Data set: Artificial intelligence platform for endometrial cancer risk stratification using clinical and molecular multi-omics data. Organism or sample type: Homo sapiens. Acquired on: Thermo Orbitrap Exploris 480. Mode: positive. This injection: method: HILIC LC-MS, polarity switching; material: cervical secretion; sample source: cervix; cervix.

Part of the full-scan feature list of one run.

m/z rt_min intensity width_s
319.274 0.58 2.8e6 3
487.360 0.58 2.4e6 3
329.193 0.58 2.4e6 3
291.195 0.58 2.2e6 9
400.248 0.58 2.2e6 4
184.170 0.58 1.9e6 6
268.227 0.58 1.7e6 7
133.086 0.58 1.6e6 9
350.305 0.58 1.5e6 5
758.426 0.58 1.5e6 7
165.164 0.58 1.2e6 5
616.463 0.59 3.0e6 3
419.276 0.59 3.0e6 3
97.065 0.59 2.9e6 7
493.258 0.59 2.3e6 5
246.230 0.59 2.2e6 5
738.511 0.59 2.1e6 3
373.256 0.59 1.8e6 3
177.112 0.59 1.7e6 9
429.191 0.60 3.2e6 3
256.191 0.60 3.1e6 3
211.169 0.60 2.9e6 7
567.328 0.60 2.6e6 2
574.431 0.60 2.6e6 3
212.164 0.60 1.6e6 3
792.562 0.60 1.3e6 3
209.117 0.61 2.9e6 4
494.300 0.61 2.8e6 5
355.296 0.61 2.5e6 3
531.387 0.61 2.3e6 3
245.186 0.61 2.3e6 3
871.509 0.61 2.1e6 5
463.266 0.61 2.0e6 3
214.180 0.61 1.9e6 6
625.514 0.61 1.7e6 3
173.117 0.61 1.6e6 9
247.206 0.61 1.6e6 9
361.273 0.61 1.4e6 7
607.504 0.61 1.2e6 7
291.217 0.62 3.0e6 3
